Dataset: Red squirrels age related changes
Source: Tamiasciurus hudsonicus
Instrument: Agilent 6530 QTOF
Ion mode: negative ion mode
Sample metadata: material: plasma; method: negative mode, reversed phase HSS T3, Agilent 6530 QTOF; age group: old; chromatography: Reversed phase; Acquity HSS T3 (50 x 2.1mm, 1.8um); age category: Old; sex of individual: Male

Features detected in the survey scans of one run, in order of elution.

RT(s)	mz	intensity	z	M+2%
1414	449.313	1.6e3	1	-
1414	138.895	1.4e3	-	-
1414	597.357	2.2e3	1	-
1414	657.449	1.6e3	1	43
1414	164.923	1.3e3	-	-
1415	321.220	4.4e3	1	-
1415	102.948	1.5e3	-	-
1415	836.556	6.9e3	1	54
1415	914.574	6.1e3	1	23
1415	760.523	4.3e3	1	40
1415	724.536	1.5e3	1	-
1416	770.542	5.8e3	1	-
1416	758.536	5.5e3	1	-
1416	830.558	2.5e3	1	-
1416	695.508	2.1e3	1	-
1416	904.548	2.1e3	1	61
1416	820.544	1.3e3	-	-
1416	497.339	4.4e3	1	44
1416	461.364	3.2e3	-	-
1416	982.559	2.6e3	1	-
1416	462.370	2.0e3	1	-
1417	778.568	4.4e3	1	-
1417	768.540	4.1e3	1	-
1417	819.559	2.7e3	-	-
1417	732.562	2.6e3	1	-
1417	134.892	2.7e3	-	-
1417	348.947	2.6e3	-	-
1417	773.541	1.7e3	-	-
1417	910.568	1.6e3	1	-
1418	813.660	2.4e3	-	-
1418	902.568	1.4e3	-	-
1418	954.559	2.8e3	1	37
1418	667.473	2.4e3	1	-
1418	677.500	2.0e3	1	-
1418	798.542	1.6e3	1	-
1418	877.558	1.3e3	-	-
1418	815.659	1.3e3	-	-
1418	878.558	1.3e3	-	-
1419	870.586	5.7e3	1	-
1419	898.579	2.8e3	1	32
1419	938.572	1.6e3	1	33
1419	894.576	1.5e3	-	-
1419	808.531	1.3e3	1	-
1419	693.495	4.7e3	1	-
1420	312.297	4.9e3	-	-
1420	709.505	3.7e3	1	54
1420	787.525	3.2e3	1	24
1420	498.233	3.0e3	1	-
1420	461.222	2.1e3	-	-
1420	692.488	1.6e3	-	-
1420	615.238	1.4e3	-	-
1420	782.536	1.4e3	1	-
1420	683.466	5.9e3	1	52
1420	459.227	3.8e3	-	-
1420	379.282	3.4e3	-	-
1420	440.223	3.3e3	1	-
1420	750.548	2.7e3	1	-
1420	474.222	2.2e3	-	-
1420	855.518	1.7e3	-	-
1420	629.240	1.5e3	-	-
1420	449.198	1.5e3	-	-
1420	430.195	1.3e3	-	-
1421	840.543	3.0e3	1	-
1421	749.546	1.9e3	-	-
1421	470.264	1.4e3	-	-
1421	433.236	2.4e3	-	-
1421	255.232	1.6e3	-	-
1421	153.868	1.5e3	-	-
1422	455.352	1.7e3	1	-
1422	497.354	2.3e3	-	-
1422	876.590	2.0e3	1	-
1423	652.456	3.9e3	1	-
1423	596.292	2.0e3	1	-
1424	752.545	4.8e3	1	47
1424	835.546	3.0e3	-	-
1424	513.339	1.9e3	-	-
1424	457.233	1.4e3	-	-
1424	830.560	1.4e3	-	-
1424	337.311	7.6e3	1	-
1424	510.266	4.1e3	1	-
1424	523.361	2.5e3	-	-
1424	872.597	2.4e3	1	-
1424	102.946	1.7e3	-	-
1424	889.599	1.5e3	-	-
1425	764.536	2.6e3	-	-
1425	772.557	6.4e3	1	16
1425	684.411	3.9e3	-	-
1425	497.342	2.4e3	-	-
1425	685.424	2.3e3	-	-
1425	718.505	1.8e3	-	-
1425	579.441	1.7e3	1	-
1425	871.567	1.4e3	-	-
1426	735.523	6.1e3	1	41
1426	803.515	1.9e3	-	-
1426	507.369	1.6e3	-	-
1426	726.553	1.4e3	1	-
1426	936.559	1.3e3	1	-
1426	868.572	7.0e3	1	-
1426	813.540	6.7e3	1	-
1426	822.549	3.5e3	1	28
1426	881.528	2.2e3	1	37
1426	866.558	1.3e3	1	-
1427	756.529	1.8e3	-	-
1427	860.567	1.5e3	-	-
1427	148.931	1.3e3	-	-
1427	780.522	1.3e3	1	-
1427	912.560	7.4e3	1	-
1427	834.544	6.3e3	-	-
1427	980.546	2.6e3	1	22
1427	906.613	1.6e3	1	-
1427	896.581	1.3e3	1	-
1428	818.553	3.7e3	1	-
1428	348.946	2.2e3	-	-
1428	902.535	2.1e3	1	-
1428	970.517	1.5e3	1	52
1428	755.546	2.3e3	-	-
1428	684.420	1.7e3	-	-
1429	619.289	6.2e3	1	-
1429	621.437	4.0e3	1	-
1429	611.408	2.6e3	1	40
1429	833.562	2.2e3	-	-
1429	760.555	5.1e3	1	-
1429	750.530	4.2e3	1	38
1429	136.893	2.5e3	-	-
1429	481.329	2.0e3	-	-
1429	675.483	1.5e3	1	22
1429	164.926	1.5e3	-	-
1429	683.467	1.3e3	-	-
1430	595.289	6.0e3	-	-
1430	665.455	2.1e3	1	47
1430	820.564	1.7e3	-	-
1430	866.535	1.5e3	-	-
1430	832.582	1.4e3	-	-
1431	798.535	5.7e3	1	18
1432	869.533	3.6e3	-	-
1432	937.517	1.6e3	-	-
1432	888.575	1.5e3	1	-
1432	792.528	1.3e3	-	-
1432	723.521	7.6e3	1	41
1432	763.557	3.2e3	1	-
1432	791.510	2.5e3	-	-
1432	863.544	1.9e3	1	22
1432	859.509	1.8e3	-	-
1432	871.580	1.7e3	-	-
1432	872.568	1.5e3	1	55
1433	363.326	1.9e3	-	-
1434	134.892	4.3e3	-	-
1434	598.461	2.0e3	1	34
1434	608.484	2.0e3	1	-
1434	163.898	7.8e3	-	-
1434	119.908	5.4e3	-	-
1434	118.925	1.5e3	-	-
1434	115.956	1.5e3	-	-
1435	669.487	5.5e3	1	37
1435	134.864	3.1e3	-	-
1435	132.868	2.9e3	-	-
1435	606.486	2.7e3	-	-
1435	98.939	2.2e3	-	-
1435	110.976	2.1e3	-	-
1435	121.905	2.0e3	-	-
1435	128.950	2.0e3	-	-
1435	159.946	2.0e3	-	-
1435	616.515	1.6e3	1	-
1435	870.581	5.3e3	1	-
1435	293.179	4.3e3	1	-
1435	679.516	3.4e3	-	-
1435	170.870	2.7e3	-	-
1435	916.534	2.6e3	1	-
1435	215.032	2.3e3	-	-
1435	838.522	2.2e3	1	56
1435	352.916	2.1e3	-	-
1435	680.500	2.0e3	1	-
1435	115.921	1.9e3	-	-
1435	351.184	1.4e3	-	-
1436	248.961	4.2e3	-	-
1436	863.556	1.8e3	1	-
1436	760.500	1.6e3	-	-
1436	860.552	1.6e3	-	-
1436	956.975	1.5e3	-	-
1436	160.842	3.8e3	-	-
1436	162.839	3.5e3	-	-
1436	165.895	2.7e3	-	-
1436	201.889	2.3e3	-	-
1436	207.836	2.3e3	-	-
1436	180.972	2.1e3	-	-
1436	172.868	2.0e3	-	-
1436	242.943	1.7e3	-	-
1437	565.370	5.3e3	1	41
1437	842.520	2.7e3	1	-
1437	764.512	2.5e3	1	-
1437	544.452	2.0e3	1	-
1437	226.978	1.5e3	-	-
1437	102.946	1.9e3	-	-
1437	554.476	1.3e3	-	-
1438	205.840	2.4e3	-	-
1438	812.549	2.2e3	1	-
1438	159.979	1.4e3	-	-
1438	102.950	2.3e3	-	-
1438	376.927	2.0e3	-	-
1438	776.540	1.9e3	-	-
1438	910.513	1.3e3	1	-
1439	136.892	2.5e3	-	-
1439	786.552	1.9e3	1	-
1439	174.956	4.8e3	-	-
1439	348.949	3.1e3	-	-
1439	759.561	1.9e3	-	-
1439	770.535	1.8e3	1	-
1440	960.521	3.6e3	1	-
1440	363.947	1.9e3	-	-
1440	351.326	1.7e3	-	-
1440	814.519	6.3e3	1	52
1440	954.515	1.8e3	1	-
1440	950.490	1.6e3	1	51
1440	171.947	1.4e3	-	-
1441	207.924	2.8e3	-	-
1441	882.506	2.7e3	1	49
1441	428.187	1.6e3	-	-
1441	164.923	1.6e3	-	-
1441	806.599	1.5e3	-	-
1442	362.946	5.5e3	-	-
1442	846.585	3.3e3	1	-
1442	746.539	2.2e3	-	-
1442	383.352	1.5e3	-	-
1442	203.972	3.0e3	1	-
1442	316.913	1.6e3	-	-
1442	926.494	1.6e3	1	39
1443	936.518	4.7e3	1	-
1443	858.511	3.3e3	-	-
1443	870.564	2.8e3	-	-
1443	898.561	2.0e3	1	31
1443	860.520	1.7e3	-	-
1443	930.509	1.6e3	1	-
1444	712.494	2.7e3	1	-
1444	863.559	1.3e3	-	-
1445	742.538	4.3e3	1	-
1445	681.532	3.4e3	1	-
1445	580.494	3.1e3	1	-
1445	766.539	2.4e3	-	-
1445	834.523	2.3e3	-	-
1445	836.546	1.9e3	-	-
1445	459.348	1.6e3	-	-
1445	820.567	1.3e3	1	-
1445	817.556	2.8e3	1	-
1446	687.542	2.8e3	1	-
1446	610.505	2.7e3	1	12
1446	758.535	1.5e3	1	-
1447	653.583	6.9e3	1	-
1447	877.528	2.7e3	1	-
1447	780.519	2.7e3	1	-
1447	507.273	2.6e3	-	-
1447	858.526	1.7e3	-	-
1447	874.558	8.3e3	1	21
1447	736.496	5.1e3	-	-
1447	786.510	4.8e3	1	26
1447	805.527	3.8e3	1	47
1447	677.500	2.9e3	1	18
1447	868.553	2.9e3	1	-
1447	643.555	2.8e3	1	40
1447	102.948	1.3e3	-	-
1448	883.540	4.3e3	1	-
1448	892.536	4.1e3	1	-
1448	814.521	3.9e3	-	-
1448	951.529	1.5e3	1	-
1448	864.546	1.3e3	-	-
1448	873.515	1.3e3	-	-
1448	667.472	1.4e3	1	37
1449	812.546	6.3e3	1	-
1449	590.492	6.0e3	1	39
1449	136.895	1.7e3	-	-
1449	813.548	3.1e3	-	-
1449	163.898	2.9e3	-	-
1449	710.596	2.3e3	1	-
1449	119.908	2.0e3	-	-
1450	362.946	3.8e3	1	13
1450	986.533	3.3e3	1	-
1450	750.539	2.9e3	-	-
1450	908.522	2.3e3	1	55
1450	348.949	1.6e3	-	-
1450	936.515	1.4e3	1	-
1451	512.280	2.7e3	1	-
1451	598.507	2.6e3	1	-
1451	789.978	2.5e3	-	-
1451	856.534	2.5e3	-	-
1451	778.518	2.4e3	1	-
1451	459.348	4.4e3	1	-
1452	491.360	7.3e3	1	16
1452	791.526	2.5e3	-	-
1452	407.314	6.7e3	1	-
1452	568.495	6.2e3	1	9
1452	468.255	5.6e3	1	13
1452	489.260	1.5e3	-	-
1453	982.747	2.8e3	1	28
1453	912.507	1.4e3	-	-
1453	712.493	7.9e3	1	15
1453	792.523	2.0e3	-	-
1453	768.551	1.3e3	-	-
1454	806.499	2.1e3	1	-
1454	720.498	1.6e3	1	-
1455	868.539	4.0e3	1	-
1455	956.517	1.7e3	1	-
1455	171.945	1.4e3	-	-
1455	722.665	1.4e3	-	-
1456	884.522	2.8e3	-	-
1456	841.564	2.4e3	1	-
1456	180.972	1.4e3	-	-
1456	962.536	4.0e3	1	18
1456	494.273	1.4e3	-	-
1457	365.342	6.5e3	1	-
1457	173.958	5.6e3	-	-
1457	362.946	3.9e3	1	17
1457	231.931	3.5e3	-	-
1457	538.296	3.4e3	1	-
1457	218.953	3.2e3	-	-
1457	838.560	2.7e3	1	-
1457	348.946	2.5e3	1	-
1457	203.972	2.5e3	-	-
1457	433.330	1.6e3	-	-
1457	134.891	1.5e3	-	-
1457	173.927	7.4e3	-	-
1457	144.923	6.4e3	-	-
1457	844.533	4.2e3	1	-
1457	163.898	3.2e3	-	-
1457	326.187	2.6e3	-	-
1457	119.908	2.4e3	-	-
1457	348.952	2.2e3	1	-
1457	912.517	2.0e3	1	27
1457	102.952	1.6e3	-	-
1457	165.895	1.4e3	-	-
1457	145.926	1.3e3	-	-
1458	766.525	4.2e3	1	34
1458	134.866	2.1e3	-	-
1458	121.905	1.5e3	-	-
1458	817.556	6.0e3	-	-
1458	698.911	2.7e3	1	-
1458	882.551	1.7e3	1	-
1458	376.925	1.4e3	-	-
1459	739.542	5.2e3	-	-
1459	742.549	1.4e3	-	-
1459	804.534	1.3e3	-	-
1459	171.947	1.3e3	-	-
1460	740.533	2.6e3	-	-
1460	980.514	1.6e3	1	-
1460	790.538	1.3e3	-	-
1461	986.535	2.6e3	1	28
1461	908.520	2.1e3	1	62
1462	830.508	3.7e3	1	-
1462	877.580	2.9e3	-	-
1462	751.558	2.3e3	-	-
1463	962.534	2.3e3	-	-
1463	770.514	3.5e3	1	-
1463	884.525	1.9e3	-	-
1464	720.498	4.0e3	1	-
1464	857.520	1.4e3	-	-
1464	912.502	1.3e3	1	-
1464	956.517	1.3e3	1	-
1464	750.521	1.6e3	-	-
1465	724.610	1.3e3	1	-
1466	708.498	6.3e3	1	-
1466	834.529	1.9e3	-	-
1466	776.529	1.9e3	1	-
1467	871.558	1.9e3	-	-
1467	734.514	6.7e3	1	15
1467	964.737	1.7e3	1	-
1469	684.500	1.4e3	1	-
1469	876.577	6.6e3	1	-
1469	782.498	2.0e3	1	-
1470	772.584	2.6e3	-	-
1470	752.527	1.9e3	1	24
1470	888.533	1.9e3	-	-
1470	726.514	1.8e3	1	-
1470	814.560	2.3e3	-	-
1470	706.540	2.1e3	1	-
1471	860.527	2.1e3	-	-
1471	932.522	1.4e3	1	-
1472	710.514	2.7e3	1	15
1472	836.582	2.6e3	1	-
1472	938.528	2.0e3	1	24
1472	203.972	1.5e3	-	-
1472	920.564	7.4e3	1	21
1472	173.957	4.2e3	-	-
1472	134.868	2.1e3	-	-
1472	159.948	1.4e3	-	-
1473	231.931	1.8e3	-	-
1473	218.953	2.0e3	-	-
1474	790.557	5.8e3	1	-
1474	873.643	2.6e3	1	28
1474	812.583	1.3e3	-	-
1474	129.936	6.5e3	-	-
1475	725.535	1.7e3	1	-
1475	686.515	1.7e3	-	-
1476	914.524	1.6e3	-	-
1477	147.927	1.5e3	-	-
1478	958.534	1.4e3	-	-
1478	964.549	1.8e3	-	-
1480	526.277	4.0e3	-	-
1480	598.497	7.0e3	1	38
1480	899.659	5.0e3	1	-
1480	473.400	4.5e3	1	-
1480	421.227	2.8e3	1	-
1480	128.950	2.8e3	-	-
